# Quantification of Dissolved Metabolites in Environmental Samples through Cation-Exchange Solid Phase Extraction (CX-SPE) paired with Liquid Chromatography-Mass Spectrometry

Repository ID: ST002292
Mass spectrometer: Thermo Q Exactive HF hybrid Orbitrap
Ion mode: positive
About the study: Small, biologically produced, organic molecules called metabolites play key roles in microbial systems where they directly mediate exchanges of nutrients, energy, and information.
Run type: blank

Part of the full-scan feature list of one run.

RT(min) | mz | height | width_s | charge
5.10 | 136.076 | 3.1e4 | 85 | -
5.10 | 126.078 | 2.9e4 | 20 | -
5.10 | 302.223 | 2.1e4 | 23 | -
5.12 | 82.049 | 1.9e4 | 21 | -
5.12 | 105.074 | 1.5e4 | 8 | -
5.13 | 178.986 | 2.8e4 | 165 | -
5.15 | 288.207 | 2.4e4 | 18 | -
5.15 | 258.243 | 1.9e4 | 14 | -
5.17 | 540.535 | 2.4e4 | 38 | -
5.17 | 67.030 | 2.4e4 | 58 | -
5.17 | 318.301 | 2.1e4 | 21 | -
5.17 | 227.721 | 1.8e4 | 21 | -
5.18 | 146.081 | 5.0e4 | 36 | -
5.18 | 109.102 | 2.2e4 | 37 | -
5.18 | 289.176 | 1.6e4 | 9 | -
5.18 | 211.108 | 1.6e4 | 6 | -
5.21 | 194.129 | 1.9e4 | 14 | -
5.21 | 203.110 | 1.9e4 | 10 | -
5.23 | 191.082 | 3.5e4 | 32 | -
5.24 | 464.993 | 2.1e4 | 52 | -
5.24 | 148.112 | 1.8e4 | 8 | -
5.24 | 145.097 | 1.7e4 | 14 | -
5.26 | 112.062 | 4.5e4 | 16 | -
5.26 | 205.097 | 2.1e4 | 12 | -
5.27 | 120.056 | 2.3e4 | 8 | -
5.27 | 106.066 | 2.0e4 | 13 | -
5.27 | 398.125 | 1.7e4 | 11 | -
5.27 | 485.064 | 1.6e4 | 10 | -
5.29 | 121.029 | 2.8e4 | 260 | -
5.29 | 371.229 | 2.7e4 | 64 | -
5.29 | 227.184 | 2.5e4 | 52 | -
5.29 | 370.234 | 1.5e4 | 9 | -
5.31 | 531.145 | 3.1e4 | 45 | -
5.31 | 591.404 | 2.3e4 | 20 | -
5.31 | 212.165 | 2.3e4 | 37 | -
5.31 | 399.972 | 2.2e4 | 21 | -
5.31 | 410.184 | 2.0e4 | 18 | -
5.31 | 325.225 | 1.7e4 | 12 | -
5.32 | 187.079 | 1.2e5 | 34 | -
5.32 | 209.154 | 3.5e4 | 129 | -
5.32 | 220.170 | 2.3e4 | 18 | -
5.32 | 131.082 | 2.2e4 | 16 | -
5.32 | 297.192 | 2.1e4 | 11 | -
5.32 | 741.230 | 2.1e4 | 12 | -
5.32 | 103.956 | 1.8e4 | 17 | -
5.34 | 314.180 | 2.9e4 | 16 | -
5.34 | 316.176 | 2.5e4 | 33 | -
5.34 | 121.076 | 2.0e4 | 13 | -
5.34 | 184.170 | 1.9e4 | 8 | -
5.35 | 140.071 | 3.4e4 | 115 | -
5.35 | 215.103 | 2.1e4 | 7 | -
5.35 | 61.068 | 1.7e4 | 6 | -
5.35 | 134.097 | 1.6e4 | 6 | -
5.37 | 207.124 | 2.4e4 | 9 | -
5.37 | 102.067 | 2.2e4 | 18 | -
5.37 | 154.050 | 1.7e4 | 8 | -
5.38 | 381.239 | 3.3e4 | 32 | -
5.38 | 358.234 | 2.5e4 | 35 | -
5.38 | 151.033 | 2.5e4 | 91 | -
5.38 | 202.108 | 2.3e4 | 11 | -
5.38 | 141.114 | 2.1e4 | 19 | -
5.38 | 224.128 | 2.0e4 | 6 | -
5.38 | 328.202 | 1.9e4 | 30 | -
5.38 | 412.993 | 1.9e4 | 7 | -
5.38 | 256.264 | 1.8e4 | 11 | -
5.38 | 382.201 | 1.6e4 | 4 | -
5.40 | 100.040 | 6.1e4 | 18 | -
5.40 | 118.117 | 5.4e4 | 39 | -
5.40 | 114.067 | 3.4e4 | 47 | -
5.40 | 421.234 | 2.8e4 | 109 | -
5.40 | 189.020 | 2.6e4 | 92 | -
5.40 | 118.111 | 2.5e4 | 29 | -
5.40 | 144.102 | 2.2e4 | 38 | -
5.40 | 240.123 | 2.0e4 | 20 | -
5.40 | 165.139 | 1.9e4 | 9 | -
5.43 | 117.103 | 2.4e4 | 26 | -
5.43 | 427.108 | 2.3e4 | 19 | -
5.43 | 163.087 | 2.3e4 | 11 | -
5.44 | 116.107 | 1.4e5 | 21 | -
5.44 | 297.050 | 3.5e4 | 50 | -
5.44 | 209.129 | 2.4e4 | 35 | -
5.44 | 149.060 | 2.0e4 | 20 | -
5.44 | 199.049 | 1.6e4 | 9 | -
5.46 | 257.165 | 7.8e4 | 249 | 1
5.46 | 202.087 | 4.7e4 | 48 | -
5.46 | 487.654 | 3.9e4 | 41 | -
5.46 | 94.053 | 2.3e4 | 5 | -
5.46 | 196.097 | 2.2e4 | 9 | -
5.46 | 177.114 | 2.0e4 | 6 | -
5.48 | 105.045 | 1.3e5 | 18 | -
5.48 | 313.176 | 1.2e5 | 266 | -
5.48 | 492.325 | 5.8e4 | 281 | -
5.48 | 572.631 | 3.7e4 | 31 | -
5.48 | 467.088 | 2.6e4 | 24 | -
5.48 | 227.716 | 2.0e4 | 18 | -
5.48 | 283.166 | 1.9e4 | 33 | -
5.48 | 289.176 | 1.7e4 | 13 | -
5.49 | 277.199 | 5.4e4 | 50 | -
5.49 | 382.110 | 5.2e4 | 33 | -
5.49 | 335.029 | 3.9e4 | 39 | -
5.49 | 680.481 | 3.1e4 | 204 | -
5.49 | 244.264 | 2.4e4 | 19 | -
5.49 | 255.207 | 2.2e4 | 31 | -
5.49 | 439.212 | 2.2e4 | 10 | -
5.49 | 108.056 | 2.1e4 | 11 | -
5.49 | 363.192 | 2.1e4 | 14 | -
5.49 | 229.127 | 1.8e4 | 7 | -
5.49 | 105.070 | 1.7e4 | 13 | -
5.49 | 118.069 | 1.6e4 | 15 | -
5.49 | 302.139 | 1.5e4 | 9 | -
5.51 | 615.121 | 9.5e4 | 38 | -
5.51 | 144.077 | 6.0e4 | 41 | -
5.51 | 700.098 | 4.0e4 | 34 | -
5.51 | 353.207 | 4.0e4 | 210 | -
5.51 | 320.059 | 3.6e4 | 35 | -
5.51 | 397.399 | 2.7e4 | 24 | -
5.51 | 286.202 | 2.7e4 | 97 | -
5.51 | 340.123 | 2.7e4 | 67 | -
5.51 | 153.102 | 2.6e4 | 17 | -
5.51 | 108.081 | 2.0e4 | 6 | -
5.51 | 416.215 | 1.8e4 | 6 | -
5.51 | 289.140 | 1.7e4 | 10 | -
5.52 | 678.997 | 8.0e4 | 35 | -
5.52 | 269.035 | 7.9e4 | 38 | -
5.52 | 401.248 | 5.0e4 | 40 | -
5.52 | 284.197 | 4.9e4 | 63 | -
5.52 | 288.145 | 3.3e4 | 52 | -
5.52 | 420.006 | 3.3e4 | 38 | -
5.52 | 181.113 | 3.3e4 | 41 | -
5.52 | 512.504 | 2.9e4 | 99 | -
5.52 | 153.066 | 2.7e4 | 35 | -
5.52 | 261.160 | 2.4e4 | 125 | -
5.52 | 370.186 | 2.1e4 | 42 | -
5.52 | 371.327 | 2.0e4 | 23 | -
5.52 | 114.055 | 1.9e4 | 12 | -
5.54 | 280.170 | 3.3e4 | 158 | -
5.54 | 308.197 | 2.5e4 | 38 | -
5.54 | 166.080 | 2.0e4 | 12 | -
5.54 | 216.124 | 1.8e4 | 7 | -
5.54 | 358.234 | 1.7e4 | 9 | -
5.55 | 123.941 | 4.4e4 | 37 | -
5.55 | 84.045 | 3.8e4 | 31 | -
5.57 | 93.035 | 2.9e4 | 163 | -
5.57 | 383.400 | 2.3e4 | 29 | -
5.58 | 167.118 | 2.0e4 | 35 | -
5.60 | 103.956 | 2.3e4 | 28 | -
5.60 | 388.197 | 2.2e4 | 9 | -
5.60 | 616.122 | 1.8e4 | 18 | -
5.60 | 91.042 | 1.8e4 | 9 | -
5.60 | 344.228 | 1.8e4 | 10 | -
5.60 | 297.192 | 1.6e4 | 11 | -
5.63 | 258.243 | 2.3e4 | 19 | -
5.63 | 540.535 | 2.3e4 | 47 | -
5.63 | 318.301 | 2.0e4 | 7 | -
5.63 | 228.160 | 1.9e4 | 10 | -
5.65 | 384.222 | 8.1e4 | 67 | -
5.65 | 520.356 | 2.4e4 | 24 | -
5.65 | 259.149 | 2.3e4 | 19 | -
5.65 | 173.071 | 1.7e4 | 6 | -
5.65 | 230.118 | 1.6e4 | 4 | -
5.66 | 105.045 | 1.3e5 | 13 | -
5.66 | 148.994 | 5.1e4 | 37 | -
5.66 | 143.154 | 3.3e4 | 138 | -
5.66 | 412.992 | 2.9e4 | 19 | -
5.66 | 224.100 | 2.8e4 | 121 | -
5.66 | 219.113 | 2.8e4 | 33 | -
5.66 | 154.086 | 2.5e4 | 24 | -
5.66 | 146.118 | 2.2e4 | 14 | -
5.66 | 163.087 | 1.8e4 | 8 | -
5.68 | 192.945 | 9.4e4 | 38 | -
5.68 | 105.034 | 2.5e4 | 78 | -
5.68 | 67.030 | 2.4e4 | 32 | -
5.68 | 164.107 | 2.3e4 | 9 | -
5.68 | 224.092 | 2.3e4 | 23 | -
5.68 | 310.311 | 2.0e4 | 15 | -
5.68 | 124.112 | 1.9e4 | 9 | -
5.68 | 167.155 | 1.7e4 | 7 | -
5.68 | 139.076 | 1.7e4 | 9 | -
5.68 | 168.066 | 1.7e4 | 6 | -
5.69 | 243.150 | 9.1e4 | 281 | -
5.69 | 98.985 | 4.5e4 | 47 | -
5.69 | 331.202 | 3.8e4 | 159 | -
5.69 | 158.081 | 3.6e4 | 40 | -
5.69 | 573.988 | 3.1e4 | 26 | -
5.69 | 161.096 | 2.6e4 | 59 | -
5.69 | 240.143 | 2.4e4 | 18 | -
5.69 | 152.071 | 2.3e4 | 6 | -
5.69 | 149.014 | 1.7e4 | 10 | -
5.71 | 339.346 | 1.3e5 | 42 | 1
5.71 | 424.599 | 4.8e4 | 28 | -
5.71 | 123.081 | 3.1e4 | 167 | -
5.71 | 109.102 | 2.7e4 | 76 | -
5.71 | 785.075 | 2.6e4 | 25 | -
5.71 | 234.186 | 2.6e4 | 27 | -
5.71 | 174.113 | 1.7e4 | 11 | -
5.72 | 396.395 | 8.8e4 | 417 | -
5.72 | 362.900 | 3.3e4 | 26 | -
5.72 | 275.104 | 2.2e4 | 6 | -
5.72 | 509.576 | 2.1e4 | 9 | -
5.72 | 209.013 | 2.0e4 | 6 | -
5.72 | 218.211 | 2.0e4 | 6 | -
5.72 | 328.202 | 1.9e4 | 25 | -
5.74 | 415.212 | 6.1e4 | 204 | 1
5.74 | 292.015 | 5.8e4 | 81 | -
5.74 | 132.066 | 3.8e4 | 21 | -
5.74 | 680.995 | 3.7e4 | 36 | -
5.74 | 235.913 | 3.4e4 | 124 | -
5.74 | 220.169 | 2.5e4 | 6 | -
5.74 | 504.984 | 2.3e4 | 8 | -
5.74 | 82.053 | 2.2e4 | 12 | -
5.74 | 225.123 | 2.1e4 | 6 | -
5.74 | 388.254 | 1.7e4 | 9 | -
5.74 | 94.053 | 1.6e4 | 8 | -
5.75 | 268.015 | 1.3e5 | 116 | -
5.75 | 223.977 | 5.6e4 | 47 | -
5.75 | 277.923 | 5.3e4 | 29 | -
5.75 | 252.940 | 2.8e4 | 119 | -
5.75 | 229.199 | 2.8e4 | 96 | -
5.75 | 475.298 | 2.7e4 | 40 | -
5.75 | 172.097 | 2.7e4 | 32 | -
5.75 | 337.184 | 2.6e4 | 67 | -
5.75 | 171.085 | 2.5e4 | 9 | -
5.75 | 199.049 | 2.1e4 | 14 | -
5.75 | 113.060 | 2.1e4 | 14 | -
5.75 | 422.203 | 2.0e4 | 17 | -
5.75 | 258.243 | 2.0e4 | 16 | -
5.75 | 536.165 | 1.9e4 | 7 | -
5.75 | 318.155 | 1.9e4 | 13 | -
5.77 | 489.011 | 8.2e4 | 34 | -
5.77 | 397.398 | 2.4e4 | 36 | -
5.78 | 245.114 | 1.5e5 | 7 | -
5.78 | 123.056 | 1.4e5 | 4 | -
5.78 | 162.103 | 1.4e5 | 6 | -
5.78 | 96.056 | 1.4e5 | 4 | -
5.78 | 246.135 | 1.4e5 | 4 | -
5.78 | 273.147 | 1.3e5 | 6 | -
5.78 | 139.087 | 1.3e5 | 4 | -
5.78 | 128.082 | 1.3e5 | 4 | -
5.78 | 142.098 | 1.3e5 | 5 | -
5.78 | 101.108 | 1.3e5 | 5 | -
5.78 | 195.088 | 1.2e5 | 4 | -
5.78 | 243.135 | 1.1e5 | 7 | -
5.78 | 141.102 | 1.1e5 | 4 | -
5.78 | 244.119 | 9.9e4 | 4 | -
5.78 | 217.108 | 9.5e4 | 4 | -
5.78 | 137.071 | 9.4e4 | 5 | -
5.78 | 103.087 | 9.4e4 | 4 | -
5.78 | 143.118 | 9.2e4 | 5 | -
5.78 | 215.104 | 9.1e4 | 6 | -
5.78 | 153.102 | 8.8e4 | 7 | -
5.78 | 100.087 | 7.6e4 | 6 | -
5.78 | 145.097 | 7.4e4 | 4 | -
5.78 | 289.140 | 6.9e4 | 6 | -
5.78 | 137.108 | 6.3e4 | 5 | -
5.78 | 117.066 | 6.3e4 | 5 | -
5.78 | 194.129 | 6.2e4 | 6 | -
5.78 | 141.114 | 5.7e4 | 4 | -
5.78 | 127.050 | 5.0e4 | 15 | -
5.78 | 279.159 | 4.0e4 | 53 | -
5.78 | 167.082 | 3.9e4 | 11 | -
5.78 | 297.160 | 3.9e4 | 51 | -
5.78 | 247.166 | 3.6e4 | 72 | -
5.80 | 258.156 | 3.1e4 | 36 | -
5.80 | 185.129 | 1.8e4 | 22 | -
5.81 | 181.102 | 1.1e5 | 7 | -
5.81 | 166.086 | 9.5e4 | 11 | -
5.81 | 134.090 | 3.3e4 | 27 | -
5.81 | 123.081 | 2.9e4 | 94 | -
5.81 | 223.108 | 2.2e4 | 24 | -
5.83 | 120.081 | 6.0e4 | 9 | -
5.83 | 173.130 | 4.4e4 | 7 | -
5.83 | 381.239 | 3.0e4 | 25 | -
5.83 | 208.170 | 2.9e4 | 54 | -
5.83 | 147.055 | 2.1e4 | 8 | -
5.83 | 154.050 | 2.1e4 | 9 | -
5.83 | 216.033 | 2.0e4 | 6 | -
5.83 | 184.170 | 1.7e4 | 10 | -
5.83 | 220.170 | 1.7e4 | 7 | -
5.83 | 124.112 | 1.6e4 | 6 | -
5.84 | 105.045 | 1.2e5 | 8 | -
5.84 | 135.097 | 8.2e4 | 9 | -
5.84 | 182.045 | 4.7e4 | 6 | -
5.84 | 329.171 | 2.0e4 | 10 | -
5.84 | 211.108 | 2.0e4 | 6 | -
5.86 | 257.151 | 8.6e4 | 9 | -
5.86 | 258.169 | 2.1e4 | 29 | -
5.86 | 149.060 | 2.0e4 | 9 | -
5.88 | 127.125 | 6.3e4 | 12 | -
5.88 | 149.014 | 2.7e4 | 4 | -
5.88 | 151.092 | 2.4e4 | 41 | -
5.88 | 129.135 | 1.8e4 | 5 | -
5.88 | 180.113 | 1.5e4 | 5 | -
5.89 | 352.260 | 1.8e4 | 11 | -
5.91 | 406.041 | 2.9e4 | 24 | -
5.91 | 226.211 | 1.6e4 | 6 | -
5.92 | 82.053 | 2.2e4 | 51 | -
5.92 | 316.176 | 2.1e4 | 24 | -
5.96 | 218.175 | 3.3e4 | 35 | -
5.96 | 240.142 | 1.7e4 | 8 | -
5.96 | 388.197 | 1.6e4 | 10 | -
5.96 | 141.102 | 1.6e4 | 9 | -
5.96 | 82.049 | 1.6e4 | 11 | -
5.96 | 124.112 | 1.5e4 | 8 | -
6.00 | 94.053 | 1.9e4 | 9 | -
6.00 | 103.956 | 1.7e4 | 6 | -
6.02 | 227.184 | 2.2e4 | 6 | -
6.03 | 410.183 | 2.0e4 | 38 | -
6.03 | 237.123 | 1.6e4 | 25 | -
6.07 | 132.102 | 1.1e5 | 33 | -
6.07 | 343.296 | 6.1e4 | 284 | -
6.07 | 126.078 | 2.9e4 | 14 | -
6.07 | 297.192 | 2.0e4 | 25 | -
6.07 | 406.204 | 1.7e4 | 9 | -
6.07 | 328.202 | 1.6e4 | 9 | -
6.07 | 430.020 | 1.6e4 | 7 | -
6.07 | 174.113 | 1.5e4 | 9 | -
6.08 | 222.113 | 7.6e4 | 41 | -
6.08 | 231.106 | 4.2e4 | 37 | -
6.08 | 431.385 | 3.5e4 | 57 | -
6.08 | 149.014 | 2.9e4 | 74 | -
6.08 | 146.118 | 2.8e4 | 32 | -
6.08 | 358.234 | 2.2e4 | 11 | -
6.08 | 340.123 | 2.1e4 | 9 | -
6.08 | 164.107 | 1.9e4 | 8 | -
6.08 | 245.195 | 1.5e4 | 15 | -
6.10 | 182.154 | 2.2e4 | 30 | -
6.10 | 152.107 | 2.1e4 | 52 | -
6.10 | 256.264 | 1.9e4 | 7 | -
6.10 | 111.081 | 1.9e4 | 24 | -
6.10 | 113.060 | 1.7e4 | 9 | -
6.10 | 331.187 | 1.6e4 | 6 | -
6.11 | 245.079 | 2.6e4 | 15 | -
6.11 | 388.254 | 2.5e4 | 7 | -
6.11 | 329.171 | 2.3e4 | 16 | -
6.11 | 154.123 | 2.2e4 | 18 | -
6.11 | 172.133 | 1.9e4 | 41 | -
6.13 | 210.113 | 1.4e5 | 32 | 1
6.13 | 371.229 | 2.6e4 | 96 | -
6.13 | 668.156 | 2.6e4 | 8 | -
6.13 | 314.180 | 2.4e4 | 22 | -
6.13 | 277.155 | 2.3e4 | 18 | -
6.13 | 663.454 | 1.7e4 | 17 | -
6.13 | 524.216 | 1.6e4 | 8 | -
6.15 | 302.223 | 1.8e4 | 23 | -
6.16 | 354.337 | 1.1e5 | 5 | -
6.16 | 132.056 | 2.2e4 | 43 | -
6.16 | 410.375 | 2.0e4 | 8 | -
6.16 | 88.051 | 1.7e4 | 31 | -
6.18 | 457.069 | 4.5e4 | 11 | -
6.18 | 139.098 | 3.1e4 | 43 | -
6.18 | 152.118 | 2.9e4 | 9 | -
6.18 | 435.087 | 2.7e4 | 12 | -
6.18 | 144.081 | 2.5e4 | 10 | -
6.18 | 318.123 | 2.2e4 | 10 | -
6.18 | 240.123 | 2.1e4 | 21 | -
6.18 | 134.097 | 2.0e4 | 17 | -
6.18 | 121.076 | 2.0e4 | 8 | -
6.18 | 301.203 | 1.8e4 | 34 | -
6.18 | 174.113 | 1.8e4 | 10 | -
6.18 | 141.102 | 1.8e4 | 7 | -
6.18 | 300.202 | 1.7e4 | 11 | -
6.19 | 257.152 | 9.4e4 | 30 | -
6.19 | 420.121 | 8.1e4 | 70 | -
6.19 | 245.981 | 6.9e4 | 14 | -
6.19 | 96.056 | 6.1e4 | 16 | -
6.19 | 114.067 | 2.7e4 | 33 | -
6.19 | 108.056 | 2.4e4 | 9 | -
6.19 | 407.050 | 2.2e4 | 52 | -
6.19 | 213.160 | 2.2e4 | 45 | -
6.19 | 139.075 | 2.0e4 | 15 | -
6.19 | 108.045 | 1.8e4 | 11 | -
6.21 | 112.062 | 4.7e4 | 15 | -
6.21 | 70.041 | 1.8e4 | 7 | -
6.22 | 86.097 | 2.2e4 | 45 | -
6.22 | 208.170 | 2.1e4 | 11 | -
6.22 | 192.175 | 2.1e4 | 8 | -
6.22 | 67.030 | 2.0e4 | 13 | -
6.22 | 170.093 | 1.6e4 | 9 | -
6.24 | 163.087 | 2.7e4 | 74 | -
6.24 | 120.056 | 2.6e4 | 26 | -
6.24 | 252.138 | 2.2e4 | 17 | -
6.24 | 61.068 | 2.1e4 | 32 | -
6.24 | 220.170 | 1.9e4 | 6 | -
6.24 | 124.112 | 1.8e4 | 5 | -
6.26 | 411.261 | 3.4e4 | 113 | -
6.26 | 108.081 | 2.8e4 | 49 | -
6.26 | 399.972 | 2.1e4 | 6 | -
6.26 | 148.097 | 1.9e4 | 11 | -
6.26 | 475.298 | 1.7e4 | 18 | -
6.26 | 173.071 | 1.5e4 | 6 | -
6.27 | 302.244 | 5.3e4 | 324 | -
6.27 | 512.504 | 2.6e4 | 58 | -
6.27 | 209.013 | 2.2e4 | 14 | -
6.29 | 126.077 | 2.8e4 | 15 | -
6.29 | 226.211 | 2.3e4 | 19 | -
6.29 | 308.197 | 2.1e4 | 9 | -
6.29 | 240.143 | 2.0e4 | 16 | -
6.29 | 107.967 | 1.7e4 | 6 | -
6.30 | 187.079 | 6.1e4 | 31 | -
6.30 | 84.081 | 3.0e4 | 138 | -
